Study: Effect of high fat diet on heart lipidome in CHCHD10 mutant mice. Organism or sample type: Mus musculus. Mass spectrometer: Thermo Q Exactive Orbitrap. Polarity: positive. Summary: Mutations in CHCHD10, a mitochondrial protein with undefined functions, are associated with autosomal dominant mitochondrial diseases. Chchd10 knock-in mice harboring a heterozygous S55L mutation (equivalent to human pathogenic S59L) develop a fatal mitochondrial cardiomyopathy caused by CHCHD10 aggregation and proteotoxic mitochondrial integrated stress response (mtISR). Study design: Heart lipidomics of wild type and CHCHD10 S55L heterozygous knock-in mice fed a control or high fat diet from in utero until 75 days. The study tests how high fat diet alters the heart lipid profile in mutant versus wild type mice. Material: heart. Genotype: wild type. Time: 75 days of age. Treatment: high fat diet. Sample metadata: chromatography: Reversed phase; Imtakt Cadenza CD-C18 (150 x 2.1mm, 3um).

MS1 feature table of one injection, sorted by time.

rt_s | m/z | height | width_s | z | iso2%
1247 | 664.5787 | 1.6e6 | 12 | - | -
1247 | 802.6774 | 1.3e6 | 8 | 1 | -
1247 | 642.5447 | 1.0e6 | 9 | 1 | -
1247 | 775.6697 | 9.7e5 | 11 | - | -
1247 | 648.5544 | 5.2e5 | 11 | - | -
1247 | 828.6325 | 4.0e5 | 5 | - | -
1248 | 345.3266 | 9.4e5 | 9 | - | -
1248 | 385.2730 | 7.7e5 | 9 | - | -
1248 | 770.6495 | 5.6e5 | 8 | 1 | -
1250 | 588.5572 | 3.8e6 | 9 | 1 | -
1250 | 552.6075 | 3.8e6 | 12 | 1 | 13
1250 | 569.5401 | 2.1e6 | 9 | - | -
1250 | 846.6197 | 1.5e6 | 12 | 1 | -
1250 | 706.5700 | 8.4e5 | 18 | 1 | -
1250 | 668.5612 | 4.5e5 | 11 | - | -
1250 | 678.5276 | 3.1e5 | 13 | - | -
1251 | 1198.0885 | 2.7e6 | 11 | 1 | -
1251 | 839.6969 | 1.4e6 | 9 | 1 | -
1251 | 877.6389 | 1.3e6 | 13 | 1 | -
1251 | 625.5045 | 7.4e5 | 13 | - | -
1251 | 1197.0853 | 6.7e5 | 8 | - | -
1251 | 896.6350 | 6.6e5 | 14 | - | -
1251 | 633.6165 | 6.4e5 | 9 | - | -
1251 | 806.6418 | 4.1e5 | 12 | 2 | -
1251 | 755.5768 | 4.0e5 | 7 | - | -
1251 | 814.1240 | 3.9e5 | 6 | - | -
1251 | 868.6092 | 3.9e5 | 18 | - | -
1251 | 871.6193 | 3.8e5 | 11 | - | -
1251 | 903.7473 | 3.3e5 | 19 | - | -
1251 | 845.6747 | 2.7e5 | 11 | - | -
1252 | 843.6656 | 4.1e6 | 23 | - | -
1252 | 868.6767 | 2.5e6 | 14 | 1 | 21
1252 | 609.5331 | 2.2e6 | 12 | - | -
1252 | 810.1508 | 1.2e6 | 11 | - | -
1252 | 784.6138 | 1.2e6 | 11 | 1 | -
1252 | 733.5933 | 9.7e5 | 11 | 1 | -
1252 | 996.7334 | 7.8e5 | 11 | 1 | -
1252 | 712.6101 | 6.7e5 | 8 | 1 | -
1252 | 886.5870 | 5.0e5 | 8 | - | -
1252 | 800.6719 | 4.8e5 | 7 | - | -
1252 | 647.6299 | 4.7e5 | 12 | - | -
1252 | 598.5409 | 4.6e5 | 9 | - | -
1252 | 845.7163 | 4.2e5 | 18 | - | -
1252 | 695.5179 | 3.3e5 | 12 | - | -
1252 | 910.5997 | 2.6e5 | 8 | - | -
1252 | 772.5839 | 2.4e5 | 6 | - | -
1253 | 890.6588 | 2.7e5 | 9 | - | -
1254 | 732.6254 | 6.4e5 | 8 | 1 | -
1254 | 783.5732 | 4.5e5 | 14 | - | -
1254 | 867.6066 | 4.0e5 | 8 | - | -
1254 | 831.6049 | 3.8e5 | 15 | - | -
1254 | 869.6095 | 2.9e5 | 14 | - | -
1256 | 778.5721 | 3.8e6 | 11 | 1 | -
1256 | 894.6273 | 2.2e6 | 13 | 1 | -
1256 | 844.6714 | 1.1e6 | 19 | - | -
1256 | 864.6461 | 7.5e5 | 25 | 1 | -
1256 | 762.6371 | 4.1e5 | 8 | 1 | -
1257 | 568.5665 | 1.1e6 | 8 | 1 | -
1257 | 738.6246 | 9.1e5 | 13 | 1 | -
1257 | 800.5532 | 6.4e5 | 11 | 1 | -
1257 | 590.5480 | 3.8e5 | 13 | 1 | -
1257 | 921.6444 | 3.1e5 | 14 | - | -
1257 | 665.5129 | 2.9e5 | 17 | - | -
1257 | 743.5806 | 2.6e5 | 8 | - | -
1257 | 777.6419 | 2.6e5 | 7 | - | -
1257 | 848.6552 | 2.5e5 | 5 | - | -
1258 | 822.6409 | 9.1e5 | 11 | 1 | -
1258 | 832.6208 | 7.5e5 | 10 | 1 | -
1258 | 997.3086 | 4.3e5 | 10 | 1 | 50
1258 | 996.3100 | 4.0e5 | 7 | - | -
1258 | 643.5178 | 3.0e5 | 18 | - | -
1258 | 846.6801 | 2.5e5 | 11 | - | -
1259 | 712.5849 | 1.8e6 | 8 | 1 | -
1259 | 717.5413 | 1.0e6 | 11 | 1 | 23
1259 | 773.5917 | 3.5e5 | 10 | - | -
1259 | 733.5178 | 3.1e5 | 8 | 1 | -
1259 | 342.3082 | 2.1e5 | 10 | - | -
1260 | 707.5007 | 3.5e6 | 10 | 1 | -
1260 | 669.5441 | 1.1e6 | 10 | 1 | -
1260 | 644.5611 | 8.9e5 | 16 | - | -
1260 | 768.6326 | 4.6e5 | 14 | 1 | -
1260 | 742.6171 | 4.1e5 | 19 | - | -
1260 | 675.5332 | 2.4e5 | 7 | - | -
1260 | 771.6381 | 2.3e5 | 7 | - | -
1260 | 733.5582 | 2.2e5 | 16 | - | -
1261 | 627.5367 | 1.2e6 | 10 | 1 | -
1261 | 649.5163 | 7.8e5 | 13 | 1 | -
1261 | 799.6066 | 3.1e5 | 10 | - | -
1261 | 670.5770 | 2.6e5 | 6 | - | -
1261 | 795.6511 | 2.3e5 | 8 | - | -
1261 | 696.5786 | 2.2e5 | 22 | - | -
1263 | 562.5558 | 3.1e6 | 8 | 1 | 11
1263 | 580.5662 | 2.8e6 | 8 | 1 | 8
1263 | 756.6342 | 1.7e6 | 12 | 1 | 19
1263 | 683.5010 | 1.7e6 | 10 | 1 | 17
1263 | 761.5892 | 1.6e6 | 16 | - | -
1263 | 645.5433 | 1.2e6 | 10 | 1 | -
1263 | 624.5556 | 1.1e6 | 18 | 1 | -
1263 | 341.3047 | 9.8e5 | 10 | - | -
1263 | 800.6146 | 7.5e5 | 12 | 1 | -
1263 | 653.5502 | 5.9e5 | 11 | 1 | -
1263 | 850.5693 | 5.6e5 | 8 | 1 | -
1263 | 850.6308 | 4.4e5 | 11 | - | -
1263 | 902.6993 | 4.3e5 | 10 | 1 | -
1264 | 709.5168 | 3.5e6 | 11 | 1 | 18
1264 | 782.6501 | 3.0e6 | 16 | 1 | -
1264 | 828.5867 | 2.3e6 | 10 | 1 | -
1264 | 828.6484 | 1.9e6 | 25 | 1 | -
1264 | 602.5478 | 1.8e6 | 10 | 1 | -
1264 | 758.6012 | 1.8e6 | 19 | - | -
1264 | 671.5602 | 1.7e6 | 8 | 1 | -
1264 | 796.5825 | 1.6e6 | 11 | 1 | 17
1264 | 650.5717 | 1.2e6 | 10 | 1 | -
1264 | 878.6993 | 1.0e6 | 11 | 1 | 18
1264 | 629.5120 | 7.4e5 | 17 | - | -
1264 | 818.5643 | 5.5e5 | 11 | 1 | -
1264 | 389.3047 | 4.7e5 | 8 | - | -
1264 | 730.6344 | 3.7e5 | 8 | 1 | -
1264 | 909.7111 | 3.4e5 | 17 | 1 | -
1264 | 822.5975 | 2.9e5 | 7 | - | -
1264 | 929.7641 | 2.8e5 | 12 | - | -
1264 | 785.2320 | 2.4e5 | 8 | - | -
1265 | 748.5848 | 1.7e6 | 11 | 1 | -
1265 | 612.5922 | 1.6e6 | 11 | 1 | -
1265 | 655.5273 | 5.6e5 | 11 | 1 | -
1265 | 770.5656 | 5.1e5 | 12 | 1 | -
1265 | 728.5999 | 3.9e5 | 30 | 1 | -
1265 | 664.6206 | 3.1e5 | 8 | - | -
1266 | 745.6221 | 3.2e5 | 8 | - | -
1266 | 912.7429 | 2.6e5 | 18 | - | -
1266 | 892.6780 | 2.2e5 | 7 | - | -
1267 | 816.7020 | 4.7e6 | 11 | 1 | 6
1267 | 638.6557 | 1.6e6 | 10 | 1 | 12
1267 | 764.6396 | 1.5e6 | 18 | 1 | -
1267 | 588.5520 | 1.2e6 | 10 | 1 | -
1267 | 824.6159 | 1.1e6 | 10 | - | -
1267 | 852.6838 | 1.1e6 | 13 | 1 | -
1267 | 634.5743 | 1.0e6 | 10 | 1 | -
1267 | 623.6196 | 8.2e5 | 10 | - | -
1267 | 624.6425 | 7.9e5 | 8 | 1 | -
1267 | 838.6807 | 7.9e5 | 14 | - | -
1267 | 603.5228 | 5.7e5 | 8 | 1 | -
1267 | 609.6048 | 5.5e5 | 10 | - | -
1267 | 876.6833 | 4.9e5 | 12 | 1 | -
1267 | 769.5948 | 4.7e5 | 14 | 1 | -
1267 | 1136.8024 | 4.4e5 | 10 | 1 | -
1267 | 676.5299 | 3.8e5 | 10 | 1 | -
1267 | 610.6268 | 3.5e5 | 10 | - | -
1267 | 710.5925 | 2.8e5 | 14 | - | -
1267 | 623.5013 | 2.6e5 | 8 | - | -
1267 | 282.2791 | 2.5e5 | 13 | - | -
1267 | 856.6755 | 2.4e5 | 14 | - | -
1267 | 1130.1264 | 2.3e5 | 5 | - | -
1269 | 830.6604 | 1.2e6 | 19 | 1 | -
1269 | 628.5639 | 1.0e6 | 10 | 1 | -
1269 | 728.6396 | 9.8e5 | 16 | 1 | -
1269 | 759.6091 | 9.6e5 | 20 | 1 | -
1269 | 792.6677 | 5.7e5 | 10 | 1 | -
1269 | 1158.7850 | 4.2e5 | 8 | 1 | -
1269 | 848.6369 | 3.7e5 | 7 | - | -
1269 | 369.3515 | 3.4e5 | 16 | - | -
1269 | 736.5416 | 2.3e5 | 31 | - | -
1269 | 734.5983 | 2.2e5 | 10 | - | -
1270 | 832.6630 | 2.7e6 | 10 | 1 | 19
1270 | 810.6827 | 1.4e6 | 10 | 1 | -
1270 | 588.5719 | 1.0e6 | 10 | 1 | -
1270 | 790.6554 | 9.3e5 | 10 | 1 | -
1270 | 574.5195 | 2.9e5 | 7 | - | -
1270 | 600.5367 | 2.8e5 | 7 | - | -
1270 | 735.5320 | 2.6e5 | 10 | - | -
1270 | 685.4356 | 2.4e5 | 23 | 1 | -
1270 | 744.5890 | 2.2e5 | 13 | - | -
1270 | 703.5470 | 2.1e5 | 22 | - | -
1271 | 827.6996 | 2.8e6 | 13 | 1 | 15
1271 | 795.6111 | 5.2e5 | 11 | 1 | -
1271 | 720.5614 | 4.8e5 | 18 | - | -
1271 | 804.6464 | 4.2e5 | 10 | 1 | -
1271 | 903.7216 | 2.2e5 | 7 | - | -
1272 | 849.6818 | 5.3e5 | 10 | - | -
1272 | 925.7878 | 3.7e5 | 17 | - | -
1273 | 808.6640 | 2.1e6 | 17 | - | -
1273 | 813.6241 | 1.2e6 | 16 | - | -
1273 | 698.5927 | 7.9e5 | 19 | 1 | -
1273 | 568.5658 | 7.9e5 | 11 | 1 | -
1273 | 929.7379 | 5.7e5 | 14 | 1 | 28
1273 | 955.7545 | 4.6e5 | 18 | - | -
1273 | 833.6040 | 3.4e5 | 13 | - | -
1273 | 880.6768 | 3.0e5 | 8 | 1 | -
1275 | 811.6643 | 1.5e6 | 8 | 1 | -
1275 | 822.6232 | 6.1e5 | 7 | - | -
1275 | 855.6952 | 5.4e5 | 10 | 1 | -
1275 | 839.6812 | 3.4e5 | 14 | - | -
1275 | 793.6134 | 2.4e5 | 29 | - | -
1276 | 784.6656 | 4.2e6 | 10 | 1 | 13
1276 | 833.7097 | 2.9e6 | 11 | 1 | 15
1276 | 839.6389 | 1.8e6 | 8 | 1 | 22
1276 | 908.6431 | 1.7e6 | 10 | 1 | 16
1276 | 766.6546 | 1.2e6 | 10 | 1 | 15
1276 | 774.6367 | 8.0e5 | 11 | 1 | -
1276 | 924.7839 | 6.6e5 | 19 | - | -
